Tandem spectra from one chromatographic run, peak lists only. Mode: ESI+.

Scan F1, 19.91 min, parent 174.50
abundant (above 50% of base peak): 149.0244	158.1557
less abundant (15-50%): 91.0539	135.0435	157.0959
low abundance (below 15%): 57.0711	102.0918	150.0287	158.0952	159.1604

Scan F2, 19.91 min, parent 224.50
abundant (above 50% of base peak): 149.0240	205.1597
less abundant (15-50%): 159.0683	219.1758	220.1817
low abundance (below 15%): 73.0646	141.0016	145.1007	175.1461	217.1122

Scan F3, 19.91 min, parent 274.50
abundant (above 50% of base peak): 149.0217
low abundance (below 15%): 57.0691	60.0797	74.0945	121.0261	150.0257	201.0442	205.0851	256.2986	270.2769

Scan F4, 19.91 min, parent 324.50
abundant (above 50% of base peak): 281.2455	300.3521	301.1382	304.2948
less abundant (15-50%): 147.0792	299.2555	305.2493	310.3069	317.1115	321.2411

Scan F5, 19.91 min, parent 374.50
abundant (above 50% of base peak): 149.0230	227.1311
less abundant (15-50%): 112.8974	129.0564	163.0780	355.0789	358.3721	368.3115	370.3019	371.3131

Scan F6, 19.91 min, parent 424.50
abundant (above 50% of base peak): 271.1533	397.3047
less abundant (15-50%): 112.8948	347.3164	385.3027	398.3089	401.2927	406.2730	414.3234	415.3263

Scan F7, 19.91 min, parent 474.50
abundant (above 50% of base peak): 315.1806	441.3216	458.3462	459.3484	466.3293
less abundant (15-50%): 341.0154	341.3010	409.3102	427.3191	468.3372

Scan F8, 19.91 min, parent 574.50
abundant (above 50% of base peak): 550.3875	551.3890	562.3280
less abundant (15-50%): 104.1054	184.0729	503.2539	552.3938	563.3305
low abundance (below 15%): 532.3752	567.3263

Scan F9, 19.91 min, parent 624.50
abundant (above 50% of base peak): 355.0723	610.1836	611.1874	611.3572
less abundant (15-50%): 356.0711	562.3330	563.3305	612.1811	612.3658	613.1888

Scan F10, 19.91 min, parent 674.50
abundant (above 50% of base peak): 184.0723	429.0857	562.3295	588.3433	655.3795	665.4496
less abundant (15-50%): 589.3409	653.4380	656.3794	664.4491

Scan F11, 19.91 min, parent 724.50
abundant (above 50% of base peak): 184.0738	703.5779	704.5800
low abundance (below 15%): 185.0758	562.3257	588.3466	682.4561	705.5737	709.4420	722.5109

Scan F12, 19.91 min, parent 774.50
abundant (above 50% of base peak): 184.0714	760.5783
less abundant (15-50%): 756.5510	758.5598	761.5845	762.5820	768.5823
low abundance (below 15%): 753.4728	757.5517	759.5558

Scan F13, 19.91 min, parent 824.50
abundant (above 50% of base peak): 806.5719	807.5746	810.6000
less abundant (15-50%): 184.0746	808.5721	811.6085	812.6207	820.5643
low abundance (below 15%): 562.3344	822.5343

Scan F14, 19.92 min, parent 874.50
abundant (above 50% of base peak): 562.3279
less abundant (15-50%): 572.3819	588.3406	600.5116	850.5638	856.5809	858.3391	864.6547	865.6320	869.4684

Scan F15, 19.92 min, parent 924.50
abundant (above 50% of base peak): 562.3259
less abundant (15-50%): 563.3285	564.3358	588.3460	796.3094	866.2808	904.5723	910.2838	915.4449	922.0183

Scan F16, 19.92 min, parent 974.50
abundant (above 50% of base peak): 562.3293	563.3269	588.3397
less abundant (15-50%): 524.3691	572.3704	953.6556	958.1696	966.6879	967.2015	971.5940

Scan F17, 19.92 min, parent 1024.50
abundant (above 50% of base peak): 562.3224	563.3275	588.3414	1017.6610
less abundant (15-50%): 589.3441	1009.5722	1009.9062	1013.1741	1014.5725	1018.5934

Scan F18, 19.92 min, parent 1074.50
abundant (above 50% of base peak): 562.3287	588.3441	1069.7200
less abundant (15-50%): 563.3308	741.5359	742.5348	794.5244	1052.8879	1067.9397	1070.7509

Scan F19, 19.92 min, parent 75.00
abundant (above 50% of base peak): 59.0503
less abundant (15-50%): 69.0462
low abundance (below 15%): 53.0029	53.0411	58.0651	58.8670	60.0510	61.0340	70.0651	72.0824

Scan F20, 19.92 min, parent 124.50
abundant (above 50% of base peak): 58.0658	59.0503	118.0877
less abundant (15-50%): 59.0734	65.0388	73.0664	121.0295	122.0964
low abundance (below 15%): 91.0548	114.0924

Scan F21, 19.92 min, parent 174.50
abundant (above 50% of base peak): 149.0244	158.1559
less abundant (15-50%): 135.0444	158.0958
low abundance (below 15%): 79.0536	102.0932	135.1022	145.0656	150.0297	172.0987

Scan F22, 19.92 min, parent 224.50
abundant (above 50% of base peak): 149.0214	205.1572
less abundant (15-50%): 121.0295	159.0649	219.1732	220.1781
low abundance (below 15%): 177.0516	206.1688	214.0875	217.1078

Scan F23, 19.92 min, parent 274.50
abundant (above 50% of base peak): 149.0236
low abundance (below 15%): 57.0704	60.0809	74.0974	121.0298	150.0263	205.0862	256.3003	263.2356	270.2811

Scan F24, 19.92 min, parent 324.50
abundant (above 50% of base peak): 147.0799	281.2489	300.3524	301.1404	317.1172
less abundant (15-50%): 282.2510	285.2417	303.2442	304.3016	321.2408

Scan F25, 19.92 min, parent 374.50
abundant (above 50% of base peak): 149.0245	227.1298	371.2825
less abundant (15-50%): 112.8958	126.0212	163.0765	358.3652	368.3102	370.2983	372.3122

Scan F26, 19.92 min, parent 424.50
abundant (above 50% of base peak): 271.1540	397.2989
less abundant (15-50%): 347.3136	371.2930	389.3031	398.3039	414.3285	415.3167	419.2761	421.2303

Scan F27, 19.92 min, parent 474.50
abundant (above 50% of base peak): 315.1770	441.3202	458.3434	466.3286
less abundant (15-50%): 341.0164	341.3064	427.3216	442.3200	459.3465	467.3250

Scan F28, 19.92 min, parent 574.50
abundant (above 50% of base peak): 550.3868	551.3898	562.3270
less abundant (15-50%): 104.1058	184.0730	552.3920	563.3320
low abundance (below 15%): 503.2516	532.3729	564.3262

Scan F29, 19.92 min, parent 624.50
abundant (above 50% of base peak): 355.0687	562.3240	610.1837	611.1841	611.3534
less abundant (15-50%): 221.0834	356.0700	612.1843	613.1895	617.4349

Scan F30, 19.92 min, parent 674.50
abundant (above 50% of base peak): 184.0732	655.3881
less abundant (15-50%): 341.0165	429.0903	546.3484	562.3264	588.3486	656.3970	659.3557	665.4525

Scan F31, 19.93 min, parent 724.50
abundant (above 50% of base peak): 184.0724	703.5732
less abundant (15-50%): 704.5759
low abundance (below 15%): 547.3379	562.3317	588.3407	701.5695	705.5741	706.5444	709.4490

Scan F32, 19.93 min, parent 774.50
abundant (above 50% of base peak): 184.0740	760.5881
less abundant (15-50%): 756.5541	757.5618	758.5630	759.5754	761.5928	762.5913
low abundance (below 15%): 562.3276	768.5848

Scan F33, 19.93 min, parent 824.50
abundant (above 50% of base peak): 806.5696	807.5755
less abundant (15-50%): 184.0741	808.5745	810.6011	811.6077
low abundance (below 15%): 562.3251	809.5751	812.6091	822.5374

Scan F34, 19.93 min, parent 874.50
abundant (above 50% of base peak): 562.3267	588.3481	856.5986
less abundant (15-50%): 563.3391	589.3444	660.4529	682.4218	851.5741	855.6126	864.6327

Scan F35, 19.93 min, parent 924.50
abundant (above 50% of base peak): 562.3177
less abundant (15-50%): 563.3318	588.3440	589.3561	627.5356	907.2534	912.3442	914.0583	920.3411	921.9984

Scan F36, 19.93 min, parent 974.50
abundant (above 50% of base peak): 562.3286
less abundant (15-50%): 524.3735	588.3457	952.7150	956.1638	957.5366	958.1845	958.6558	960.1584	967.6270

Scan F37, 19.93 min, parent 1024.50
abundant (above 50% of base peak): 562.3243
less abundant (15-50%): 563.3300	588.3410	960.1528	1001.6586	1015.6128	1017.6651	1018.6469
low abundance (below 15%): 1014.4325	1014.6574

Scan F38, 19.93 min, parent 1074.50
abundant (above 50% of base peak): 562.3289	588.3522
less abundant (15-50%): 563.3372	589.3419	741.5246	845.5358	1055.1063	1061.9338	1062.8728	1070.4323

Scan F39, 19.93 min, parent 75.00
abundant (above 50% of base peak): 59.0482
low abundance (below 15%): 53.0012	53.0389	54.0093	57.0592	60.0515	61.0338	69.0448	70.0625	72.0814

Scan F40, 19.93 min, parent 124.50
abundant (above 50% of base peak): 58.0653	118.0869
less abundant (15-50%): 59.0490	65.0394	72.0804	121.0286	122.0983
low abundance (below 15%): 59.0734	108.0780	119.0906

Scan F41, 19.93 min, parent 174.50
abundant (above 50% of base peak): 158.1527
less abundant (15-50%): 135.0429	149.0235
low abundance (below 15%): 93.0629	102.0905	128.0597	133.0646	150.0262	161.0920	163.0390

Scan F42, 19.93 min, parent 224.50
abundant (above 50% of base peak): 149.0223
less abundant (15-50%): 93.0690	121.0264	159.0654	205.1585	217.1068	219.1749
low abundance (below 15%): 177.0519	177.1239	207.1611

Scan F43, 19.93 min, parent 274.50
abundant (above 50% of base peak): 149.0241
low abundance (below 15%): 57.0704	74.0971	121.0292	150.0285	201.0464	205.0866	256.3026	263.2408	270.2826

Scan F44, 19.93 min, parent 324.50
abundant (above 50% of base peak): 281.2508	285.2429	301.1422	304.3009	317.1183	321.2423
less abundant (15-50%): 147.0812	282.2522	299.2626	300.3550

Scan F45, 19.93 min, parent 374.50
abundant (above 50% of base peak): 149.0232	227.1268	368.3143	371.2934	372.2954
less abundant (15-50%): 112.8952	163.0745	350.3109	355.0779	358.3686

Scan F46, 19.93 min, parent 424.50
abundant (above 50% of base peak): 271.1536	397.2967
less abundant (15-50%): 347.3185	371.2920	398.2990	406.2760	409.2846	414.3229	415.3233	416.3213

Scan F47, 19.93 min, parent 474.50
abundant (above 50% of base peak): 315.1799	441.3206	458.3427	459.3468	466.3262
less abundant (15-50%): 341.0188	341.3036	427.3176	429.0873	445.1197

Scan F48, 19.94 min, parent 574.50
abundant (above 50% of base peak): 550.3887	551.3923	562.3292
less abundant (15-50%): 184.0739	552.3945	563.3314
low abundance (below 15%): 104.1072	503.2553	532.3800	567.3265

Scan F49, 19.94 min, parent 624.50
abundant (above 50% of base peak): 355.0711	562.3270	610.1834	611.1861	612.1850
less abundant (15-50%): 563.3256	606.4430	611.3527	612.3586	613.1810

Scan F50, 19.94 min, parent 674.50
abundant (above 50% of base peak): 184.0726	429.0883	562.3277	588.3342	653.4366	655.3826	661.4214	663.4144	665.4456
less abundant (15-50%): 662.4285

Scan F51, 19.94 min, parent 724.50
abundant (above 50% of base peak): 184.0739	703.5768	704.5833
low abundance (below 15%): 185.0771	562.3338	588.3443	682.4586	705.5867	709.4514	722.5067

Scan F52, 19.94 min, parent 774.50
abundant (above 50% of base peak): 184.0730	760.5880	761.5887
less abundant (15-50%): 756.5515	757.5574	758.5725	762.5965	768.5723
low abundance (below 15%): 753.4672	759.5842

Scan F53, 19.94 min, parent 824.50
abundant (above 50% of base peak): 806.5686	807.5707
less abundant (15-50%): 184.0734	808.5696	810.5994	811.5997	812.6191
low abundance (below 15%): 562.3291	820.5342	822.5313

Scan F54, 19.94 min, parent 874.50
abundant (above 50% of base peak): 562.3260	588.3490	850.5626
less abundant (15-50%): 854.5737	855.5594	864.6149	865.6108	869.3922	870.5750	872.5308

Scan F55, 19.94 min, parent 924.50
abundant (above 50% of base peak): 562.3347
less abundant (15-50%): 563.3366	588.3426	627.5327	906.6625	908.5106	910.2573	917.9963	920.4839	922.0289

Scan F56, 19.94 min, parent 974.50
abundant (above 50% of base peak): 562.3208
less abundant (15-50%): 563.3326	588.3477	900.2006	952.1779	956.1824	960.1275	962.1469	965.4558	966.1492

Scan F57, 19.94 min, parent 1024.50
abundant (above 50% of base peak): 562.3301	588.3539
less abundant (15-50%): 529.2714	563.3423	590.3548	962.1086	1007.4512	1013.4736	1014.6038	1018.6172

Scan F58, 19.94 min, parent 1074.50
abundant (above 50% of base peak): 562.3311	588.3375
less abundant (15-50%): 1054.8036	1055.9183	1059.8153	1060.3947	1060.9917	1068.5760	1069.6752	1071.7985

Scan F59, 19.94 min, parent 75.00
abundant (above 50% of base peak): 59.0493
low abundance (below 15%): 51.0244	53.0028	53.0398	60.0466	61.0322	69.0443	70.0650	72.0434	73.0632

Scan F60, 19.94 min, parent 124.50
abundant (above 50% of base peak): 58.0638	59.0496	118.0853
less abundant (15-50%): 65.0392	72.0797	73.0632	119.0860	121.0274
low abundance (below 15%): 108.0814	122.0924

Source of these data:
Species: Homo sapiens
MS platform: TripleTOF 5600+
Material: serum
Method: SWATH positive mode
Clinical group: NASH without carcinoma
Project: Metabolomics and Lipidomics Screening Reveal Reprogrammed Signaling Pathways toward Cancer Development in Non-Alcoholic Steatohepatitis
